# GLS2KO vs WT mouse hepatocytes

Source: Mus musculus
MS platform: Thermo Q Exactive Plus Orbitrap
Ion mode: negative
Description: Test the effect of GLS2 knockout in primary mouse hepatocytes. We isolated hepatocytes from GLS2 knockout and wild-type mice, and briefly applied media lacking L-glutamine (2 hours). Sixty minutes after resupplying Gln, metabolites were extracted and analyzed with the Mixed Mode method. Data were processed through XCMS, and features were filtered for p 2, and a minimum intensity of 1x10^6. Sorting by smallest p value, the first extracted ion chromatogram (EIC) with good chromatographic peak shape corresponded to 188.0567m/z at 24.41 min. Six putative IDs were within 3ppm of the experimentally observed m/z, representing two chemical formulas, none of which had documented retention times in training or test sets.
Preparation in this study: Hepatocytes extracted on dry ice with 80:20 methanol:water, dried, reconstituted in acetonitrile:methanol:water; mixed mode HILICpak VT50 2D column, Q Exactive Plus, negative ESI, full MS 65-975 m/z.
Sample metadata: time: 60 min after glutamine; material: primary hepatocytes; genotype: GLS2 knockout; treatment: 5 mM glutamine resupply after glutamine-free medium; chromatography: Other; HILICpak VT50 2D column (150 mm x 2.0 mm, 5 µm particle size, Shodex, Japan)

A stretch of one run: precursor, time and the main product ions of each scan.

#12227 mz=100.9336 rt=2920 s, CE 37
<pre>
84.9511 | 9999
</pre>

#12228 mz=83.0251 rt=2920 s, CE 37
<pre>
70.7891 | 665
70.7932 | 1193
77.9252 | 224
83.0251 | 9999
</pre>

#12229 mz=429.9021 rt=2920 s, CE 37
<pre>
59.4245 | 543
63.7021 | 488
70.2344 | 489
89.1845 | 558
123.3749 | 502
126.9051 | 9999
204.3320 | 537
311.4063 | 613
355.4700 | 651
</pre>

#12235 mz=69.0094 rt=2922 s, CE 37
<pre>
68.9957 | 3137
69.0094 | 9999
</pre>

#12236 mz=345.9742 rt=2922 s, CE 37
<pre>
71.3418 | 4096
71.9680 | 649
90.6270 | 722
93.4056 | 831
100.9464 | 9999
175.6548 | 749
204.8125 | 726
234.4825 | 724
</pre>

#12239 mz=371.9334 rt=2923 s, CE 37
<pre>
126.9052 | 9999
</pre>

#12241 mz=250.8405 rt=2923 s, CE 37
<pre>
100.9462 | 9999
126.9054 | 1566
250.8405 | 1570
</pre>

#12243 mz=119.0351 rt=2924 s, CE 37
<pre>
72.9931 | 6103
75.0088 | 2032
92.0254 | 2024
111.1382 | 1457
119.0358 | 9999
</pre>

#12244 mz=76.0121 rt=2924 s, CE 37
<pre>
57.3341 | 788
62.4526 | 761
76.0122 | 9999
</pre>

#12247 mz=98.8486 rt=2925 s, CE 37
<pre>
82.9542 | 9999
</pre>

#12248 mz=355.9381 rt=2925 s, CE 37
<pre>
71.5900 | 1069
77.7644 | 223
86.3706 | 219
95.5811 | 209
126.9052 | 9999
139.5403 | 248
224.5989 | 267
</pre>

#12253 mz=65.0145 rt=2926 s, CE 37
<pre>
56.6638 | 147
65.0145 | 9999
</pre>

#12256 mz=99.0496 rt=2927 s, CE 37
<pre>
82.9542 | 9999
</pre>

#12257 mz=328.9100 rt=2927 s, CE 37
<pre>
66.5447 | 255
98.9490 | 588
112.8614 | 270
126.3520 | 264
126.9052 | 9999
309.5577 | 274
</pre>

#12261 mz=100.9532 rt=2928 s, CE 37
<pre>
84.9513 | 9999
</pre>

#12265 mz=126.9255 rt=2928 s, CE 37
<pre>
126.9051 | 9999
127.0517 | 77
</pre>

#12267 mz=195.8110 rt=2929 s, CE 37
<pre>
86.0433 | 449
160.8420 | 9999
195.8112 | 8730
</pre>

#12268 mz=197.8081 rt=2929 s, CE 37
<pre>
60.9888 | 372
115.0911 | 373
160.8424 | 2856
162.8393 | 9999
197.8084 | 7660
</pre>

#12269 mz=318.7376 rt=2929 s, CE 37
<pre>
100.9481 | 425
126.9050 | 2707
213.8674 | 475
318.7382 | 9999
</pre>

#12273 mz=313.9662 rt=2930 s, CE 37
<pre>
71.2439 | 615
79.8592 | 539
98.9491 | 6513
126.9052 | 9999
148.6191 | 561
</pre>

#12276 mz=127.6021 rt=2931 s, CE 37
<pre>
60.0843 | 9999
</pre>

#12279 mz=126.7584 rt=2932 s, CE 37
<pre>
126.9052 | 9999
</pre>

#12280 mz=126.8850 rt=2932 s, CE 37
<pre>
126.9052 | 9999
</pre>

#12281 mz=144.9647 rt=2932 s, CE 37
<pre>
100.9335 | 71
115.9208 | 619
144.9648 | 9999
</pre>

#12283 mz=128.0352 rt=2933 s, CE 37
<pre>
66.4289 | 591
72.5434 | 809
128.0354 | 9999
</pre>

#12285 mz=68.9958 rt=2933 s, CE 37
<pre>
51.0066 | 1239
54.0642 | 755
61.5827 | 781
68.9958 | 9999
</pre>

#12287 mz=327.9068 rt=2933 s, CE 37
<pre>
126.9051 | 9999
</pre>

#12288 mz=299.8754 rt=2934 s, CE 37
<pre>
71.2914 | 899
98.9491 | 9999
126.9051 | 6039
</pre>

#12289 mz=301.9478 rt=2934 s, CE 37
<pre>
100.9463 | 1549
102.0561 | 366
126.9052 | 9999
174.0773 | 226
</pre>

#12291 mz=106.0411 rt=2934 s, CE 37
<pre>
65.0145 | 819
65.8839 | 391
71.2126 | 1230
71.2166 | 723
106.0411 | 9999
</pre>

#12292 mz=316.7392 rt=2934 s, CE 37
<pre>
120.0621 | 212
126.9047 | 1471
132.0224 | 188
169.0049 | 184
288.0071 | 181
316.7396 | 9999
</pre>

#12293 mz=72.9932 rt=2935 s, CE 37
<pre>
65.7376 | 7172
70.4605 | 5976
71.1846 | 6616
72.9932 | 9999
</pre>

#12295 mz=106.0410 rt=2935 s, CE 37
<pre>
90.0099 | 9999
92.3582 | 1788
96.1499 | 1608
100.0946 | 1638
</pre>

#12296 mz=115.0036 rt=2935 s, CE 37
<pre>
67.7023 | 1075
70.9491 | 4824
71.0139 | 9999
71.2009 | 1278
77.3597 | 1249
97.3820 | 1106
</pre>

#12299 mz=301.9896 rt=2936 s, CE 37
<pre>
100.9461 | 1443
102.0561 | 329
126.9051 | 9999
</pre>

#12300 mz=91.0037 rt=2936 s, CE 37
<pre>
59.4371 | 1471
69.1397 | 1291
70.6854 | 3152
70.6896 | 9999
</pre>

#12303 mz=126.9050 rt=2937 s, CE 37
<pre>
71.0985 | 50
126.9050 | 9999
</pre>

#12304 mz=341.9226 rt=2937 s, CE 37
<pre>
126.9051 | 9999
</pre>

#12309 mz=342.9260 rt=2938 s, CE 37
<pre>
56.4661 | 236
65.6182 | 216
94.7943 | 268
102.5285 | 221
103.0784 | 206
113.4579 | 246
126.9051 | 9999
150.2994 | 227
193.8039 | 272
261.6767 | 237
</pre>

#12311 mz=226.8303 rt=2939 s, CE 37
<pre>
99.9258 | 7157
226.8305 | 9999
</pre>
